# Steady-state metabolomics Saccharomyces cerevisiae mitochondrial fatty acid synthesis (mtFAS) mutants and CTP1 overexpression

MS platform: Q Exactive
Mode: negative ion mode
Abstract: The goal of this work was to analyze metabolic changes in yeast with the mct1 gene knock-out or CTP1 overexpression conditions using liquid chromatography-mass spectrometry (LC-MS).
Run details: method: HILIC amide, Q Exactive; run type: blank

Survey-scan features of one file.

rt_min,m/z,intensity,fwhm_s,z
5.93,129.034,6.8e5,2,-
5.93,303.111,6.6e5,3,-
5.93,209.058,6.4e5,2,-
5.93,205.110,6.0e5,6,-
5.93,221.058,5.9e5,2,-
5.93,232.084,5.9e5,4,-
5.93,194.047,5.9e5,3,-
5.93,185.058,5.9e5,4,-
5.93,210.079,3.3e6,4,1
5.93,200.094,2.8e6,3,-
5.93,173.083,2.4e6,6,-
5.93,161.084,2.4e6,5,-
5.93,212.094,2.2e6,5,1
5.93,174.079,2.0e6,3,-
5.93,141.021,2.0e6,2,-
5.93,135.068,1.9e6,4,-
5.93,82.041,1.9e6,2,-
5.93,200.058,1.8e6,3,-
5.93,177.078,1.7e6,5,-
5.93,162.079,1.7e6,3,-
5.93,266.116,1.7e6,3,-
5.93,189.078,1.6e6,6,-
5.93,108.057,1.5e6,3,-
5.93,164.083,1.3e6,6,-
5.93,148.063,1.3e6,3,-
5.93,134.073,1.2e6,6,-
5.93,229.084,1.2e6,3,-
5.93,201.090,1.1e6,4,-
5.93,170.073,1.0e6,3,-
5.93,250.085,1.0e6,2,-
5.93,305.127,9.0e5,2,-
5.93,197.083,8.7e5,4,-
5.93,267.100,8.0e5,2,-
5.93,151.063,7.9e5,3,-
5.93,140.047,7.7e5,3,-
5.93,176.094,7.6e5,3,-
5.93,226.110,7.6e5,4,-
5.93,262.085,7.2e5,4,-
5.93,244.120,7.1e5,3,-
5.93,269.116,7.0e5,2,-
5.93,317.127,6.8e5,2,-
5.93,207.089,6.7e5,3,-
5.93,94.041,6.6e5,6,-
5.93,189.042,6.4e5,2,-
5.93,140.026,6.3e5,2,-
5.93,268.131,6.2e5,3,-
5.93,203.058,6.1e5,3,-
5.93,319.142,6.1e5,3,-
5.93,292.132,6.0e5,3,-
5.93,290.116,6.0e5,3,-
5.93,165.042,5.8e5,2,-
5.94,175.063,3.4e6,3,1
5.94,124.052,3.1e6,3,-
5.94,187.063,2.2e6,3,1
5.94,275.011,2.2e6,1,-
5.94,146.073,2.1e6,6,-
5.94,239.105,1.9e6,3,-
5.94,185.083,1.9e6,6,-
5.94,248.960,1.9e6,1,-
5.94,156.057,1.8e6,6,-
5.94,82.030,1.7e6,2,-
5.94,188.094,1.7e6,6,-
5.94,227.105,1.6e6,3,-
5.94,216.089,1.5e6,4,-
5.94,278.116,1.4e6,2,-
5.94,190.074,1.4e6,3,-
5.94,243.100,1.1e6,3,-
5.94,226.074,1.1e6,2,-
5.94,164.047,1.0e6,3,-
5.94,208.063,9.6e5,3,-
5.94,166.062,9.4e5,3,-
5.94,174.042,9.4e5,2,-
5.94,276.100,9.1e5,3,-
5.94,230.105,9.1e5,2,-
5.94,199.063,9.0e5,4,-
5.94,195.068,9.0e5,4,-
5.94,212.058,8.9e5,2,-
5.94,255.100,8.6e5,4,-
5.94,186.042,8.6e5,2,-
5.94,127.052,8.1e5,3,-
5.94,205.073,8.0e5,3,-
5.94,215.105,7.7e5,3,-
5.94,162.031,7.7e5,3,-
5.94,235.074,7.2e5,3,-
5.94,178.062,7.2e5,4,-
5.94,152.047,7.1e5,3,-
5.94,138.031,7.0e5,3,-
5.94,165.078,6.9e5,6,-
5.94,332.138,6.8e5,3,-
5.94,135.057,6.7e5,7,-
5.94,253.084,6.7e5,3,-
5.94,230.068,6.3e5,4,-
5.94,214.110,6.2e5,6,-
5.94,280.131,6.0e5,3,-
5.94,217.109,6.0e5,6,-
5.94,241.121,5.9e5,3,-
5.94,218.068,5.8e5,3,-
5.94,108.021,2.7e6,2,-
5.94,95.025,2.6e6,3,-
5.94,124.015,1.8e6,2,-
5.94,102.010,1.8e6,2,-
5.94,99.020,1.7e6,3,-
5.94,158.036,1.7e6,3,-
5.94,144.021,1.5e6,2,-
5.94,96.057,1.5e6,7,-
5.94,160.063,1.5e6,3,-
5.94,104.026,1.4e6,3,-
5.94,123.057,1.4e6,8,-
5.94,111.020,1.4e6,3,-
5.94,123.020,1.4e6,3,-
5.94,97.005,1.2e6,2,-
5.94,137.036,1.1e6,3,-
5.94,176.083,1.0e6,3,-
5.94,133.016,9.7e5,2,-
5.94,123.032,8.7e5,2,-
5.94,101.000,8.5e5,3,-
5.94,103.018,8.4e5,2,-
5.94,92.014,8.0e5,3,-
5.94,156.032,7.8e5,3,-
5.94,176.058,7.1e5,5,-
5.94,183.043,6.9e5,3,-
5.96,82.041,1.5e6,2,-
5.96,98.025,8.2e5,7,-
5.97,108.021,1.9e6,1,-
5.97,99.020,1.4e6,1,-
5.97,96.057,1.3e6,2,-
5.97,104.026,1.1e6,1,-
5.98,116.935,1.9e6,4,-
5.99,115.921,2.3e6,4,-
5.99,111.000,2.2e6,1,-
5.99,248.973,1.3e6,1,-
5.99,180.990,1.3e6,1,-
5.99,236.979,1.1e6,1,-
5.99,230.986,9.7e5,1,-
5.99,244.985,8.5e5,2,-
5.99,130.993,7.8e5,1,-
5.99,108.991,7.7e5,1,-
5.99,88.001,5.8e5,1,-
6.00,410.205,2.1e6,3,-
6.00,94.005,1.1e6,2,-
6.00,126.031,7.1e5,4,-
6.00,113.000,5.8e5,2,-
6.01,82.041,1.8e6,1,-
6.01,108.021,1.8e6,2,-
6.01,119.037,1.0e6,3,-
6.01,140.940,1.0e6,4,-
6.01,97.005,9.9e5,2,-
6.01,112.016,8.5e5,2,-
6.01,93.021,7.8e5,3,-
6.01,136.015,7.4e5,2,-
6.01,108.034,5.9e5,3,-
6.01,275.011,2.5e6,4,1
6.02,131.041,1.3e6,2,-
6.02,223.928,1.2e6,5,-
6.02,279.111,6.9e5,1,-
6.02,116.935,2.4e6,2,-
6.02,130.931,1.3e6,6,-
6.02,127.932,6.3e5,4,-
6.02,194.936,1.5e6,3,-
6.02,154.943,9.0e5,2,-
6.02,139.007,6.4e5,9,-
6.02,153.946,6.0e5,1,-
6.03,141.021,2.1e6,1,-
6.03,114.010,8.4e5,2,-
6.04,82.030,7.5e5,1,-
6.04,137.011,5.8e5,4,-
6.05,97.913,2.7e6,1,-
6.05,79.940,2.6e6,3,-
6.05,127.889,1.9e6,1,-
6.05,79.957,9.0e5,4,-
6.06,174.983,3.4e6,1,1
6.06,182.989,1.9e6,2,-
6.06,111.000,1.4e6,1,-
6.06,102.957,9.2e5,2,-
6.06,180.973,9.0e5,8,-
6.06,248.973,8.6e5,1,-
6.06,129.976,8.1e5,2,-
6.06,130.993,5.9e5,1,-
6.06,115.921,2.8e6,2,-
6.06,82.041,9.9e5,2,-
6.06,82.030,1.3e6,1,-
6.06,194.936,1.1e6,4,-
6.06,169.930,8.2e5,3,-
6.06,124.015,6.7e5,1,-
6.08,147.068,3.4e6,1,-
6.08,148.052,2.4e6,1,1
6.08,136.052,2.0e6,1,-
6.08,124.052,2.0e6,2,-
6.08,105.046,1.7e6,1,-
6.08,82.041,1.6e6,2,-
6.08,123.020,1.2e6,1,-
6.08,123.057,1.1e6,1,-
6.08,160.052,1.1e6,11,-
6.08,136.016,7.9e5,10,-
6.08,137.011,7.8e5,2,-
6.08,96.021,7.6e5,2,-
6.08,137.036,7.6e5,11,-
6.08,164.047,7.2e5,11,-
6.08,151.026,6.8e5,1,-
6.08,123.032,6.2e5,2,-
